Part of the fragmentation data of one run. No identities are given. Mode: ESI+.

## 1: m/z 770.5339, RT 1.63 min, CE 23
- > 70 %: 202.0894
- 30–70 %: 89.0838, 159.9988, 169.9232, 252.1880, 285.8636, 403.0622

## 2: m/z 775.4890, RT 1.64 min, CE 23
- > 70 %: 106.8805, 109.9341, 144.1306, 147.8320, 185.1709, 397.0706, 558.7857, 574.7759, 768.8780

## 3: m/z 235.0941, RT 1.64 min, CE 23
- > 70 %: 235.0939
- ≤ 10 %: 57.0234, 97.0470, 108.0582, 108.9278, 166.9837, 179.1067, 191.8552, 228.9656

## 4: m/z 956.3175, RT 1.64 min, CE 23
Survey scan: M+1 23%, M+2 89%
- > 70 %: 546.6134, 548.6110, 664.5253, 666.5240
- 30–70 %: 430.6969, 488.6562, 490.6526, 606.5698, 662.5320, 782.4395

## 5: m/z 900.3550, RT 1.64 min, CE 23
- > 70 %: 228.9647, 548.6098, 784.4387
- 30–70 %: 432.6960, 490.6556, 550.6078, 606.5704, 666.5272, 697.2838, 782.4397

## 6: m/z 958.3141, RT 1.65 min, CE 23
- > 70 %: 548.6110, 550.6061, 666.5260
- 30–70 %: 432.6946, 546.6142, 606.5693, 664.5283, 668.5209, 782.4434, 784.4412

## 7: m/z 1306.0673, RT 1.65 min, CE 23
- > 70 %: 780.4439, 782.4407
- 30–70 %: 778.4469, 784.4364
- 10–30 %: 954.3191, 956.3164, 958.3130
- ≤ 10 %: 662.5289, 664.5296, 786.4352

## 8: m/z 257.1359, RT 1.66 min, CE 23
- > 70 %: 257.1360
- ≤ 10 %: 80.9477, 82.9448, 135.1714, 140.9039, 198.8621, 228.9616

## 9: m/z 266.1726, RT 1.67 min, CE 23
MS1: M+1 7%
- > 70 %: 266.1725

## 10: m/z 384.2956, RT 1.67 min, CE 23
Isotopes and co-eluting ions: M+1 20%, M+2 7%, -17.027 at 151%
- > 70 %: 202.0894
- 30–70 %: 54.9885, 64.0932, 70.9754, 79.8760, 94.9598, 124.0493

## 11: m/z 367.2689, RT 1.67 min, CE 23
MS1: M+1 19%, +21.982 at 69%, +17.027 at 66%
- > 70 %: 160.0426
- 30–70 %: 85.0626

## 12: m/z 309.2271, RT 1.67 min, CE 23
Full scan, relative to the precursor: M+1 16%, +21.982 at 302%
- > 70 %: 202.0896
- 30–70 %: 55.9920, 68.0983, 93.9254, 112.0393, 126.8465, 146.1720, 228.9617, 248.1539

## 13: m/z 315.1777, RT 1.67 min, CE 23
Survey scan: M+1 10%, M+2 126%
- > 70 %: 315.1777
- ≤ 10 %: 80.9477, 214.8112, 228.9617

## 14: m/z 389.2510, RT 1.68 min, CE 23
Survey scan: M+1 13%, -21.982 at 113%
- > 70 %: 389.2507
- ≤ 10 %: 311.1377

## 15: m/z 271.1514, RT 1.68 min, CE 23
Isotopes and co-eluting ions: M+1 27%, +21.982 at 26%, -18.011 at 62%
- > 70 %: 271.1516
- ≤ 10 %: 51.0143, 82.0705, 113.0557, 137.9115, 152.0287, 167.0842

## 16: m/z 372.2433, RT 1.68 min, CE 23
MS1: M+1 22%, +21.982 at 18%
- > 70 %: 372.2433
- ≤ 10 %: 112.0294, 198.8619, 202.7754, 254.8235, 256.8200, 276.9530, 295.9165, 323.0932, 357.9998

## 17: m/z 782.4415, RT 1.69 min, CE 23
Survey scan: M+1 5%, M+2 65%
- > 70 %: 430.6964, 432.6935, 490.6523
- 30–70 %: 488.6551, 548.6107, 550.6078
- 10–30 %: 256.8206, 372.7374, 434.6914, 606.5687

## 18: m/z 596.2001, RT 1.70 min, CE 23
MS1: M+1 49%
- > 70 %: 596.1996

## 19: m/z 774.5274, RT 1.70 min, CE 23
- > 70 %: 202.0894
- 30–70 %: 118.1429, 215.8636, 240.2838, 513.3889, 535.3486

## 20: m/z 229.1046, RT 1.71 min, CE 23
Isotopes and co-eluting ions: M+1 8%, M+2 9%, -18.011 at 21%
- > 70 %: 229.1046
- ≤ 10 %: 157.0836

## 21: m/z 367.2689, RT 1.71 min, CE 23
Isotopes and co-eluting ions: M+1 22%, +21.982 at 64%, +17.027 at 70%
- > 70 %: 202.0895
- 30–70 %: 85.8977, 97.0932, 343.7820

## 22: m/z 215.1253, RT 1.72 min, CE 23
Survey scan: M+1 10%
- > 70 %: 215.1252
- ≤ 10 %: 215.0710, 215.0892

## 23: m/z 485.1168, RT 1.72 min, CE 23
- > 70 %: 452.9821
- 30–70 %: 67.0255, 71.0853, 154.1051, 354.7871

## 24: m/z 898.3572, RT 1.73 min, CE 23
- > 70 %: 202.0894, 548.6118, 608.5651
- 30–70 %: 216.9234, 228.9724, 384.7644, 430.6959, 432.6913, 443.4391, 490.6528

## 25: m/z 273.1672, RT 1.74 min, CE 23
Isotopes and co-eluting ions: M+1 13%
- > 70 %: 273.1668

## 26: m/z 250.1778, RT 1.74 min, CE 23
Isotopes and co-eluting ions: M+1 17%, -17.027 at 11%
- > 70 %: 250.1781
- ≤ 10 %: 109.9187, 198.0389, 202.9016, 206.9104

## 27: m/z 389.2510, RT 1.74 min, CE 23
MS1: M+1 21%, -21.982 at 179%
- > 70 %: 202.0896
- 30–70 %: 59.9660, 144.8412, 217.0819

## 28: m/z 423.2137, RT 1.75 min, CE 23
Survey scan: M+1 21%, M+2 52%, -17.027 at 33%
- > 70 %: 423.2142
- ≤ 10 %: 157.9493, 171.9870, 193.9174, 228.9654, 233.9364

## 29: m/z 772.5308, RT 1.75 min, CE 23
- > 70 %: 80.9481, 274.2149, 386.0691, 599.7664, 637.7836

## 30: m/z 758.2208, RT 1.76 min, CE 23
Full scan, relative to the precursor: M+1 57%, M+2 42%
- > 70 %: 299.0614
- 30–70 %: 281.0506, 355.0700, 359.0279, 415.0362, 429.0883, 503.1073
- 10–30 %: 221.0847, 239.0958, 341.0183

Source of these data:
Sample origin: Homo sapiens
Acquired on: Thermo Orbitrap Exploris 240
Preparation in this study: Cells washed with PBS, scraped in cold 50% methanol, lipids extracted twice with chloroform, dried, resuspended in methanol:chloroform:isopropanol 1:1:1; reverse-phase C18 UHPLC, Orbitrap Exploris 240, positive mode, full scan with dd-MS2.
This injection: material: cultured fibroblast cells; time: 48 hours post infection; treatment: mock infection; strain: HFF-hTERT fibroblasts; sample source: Primary human fibroblast cells (HFF)
Data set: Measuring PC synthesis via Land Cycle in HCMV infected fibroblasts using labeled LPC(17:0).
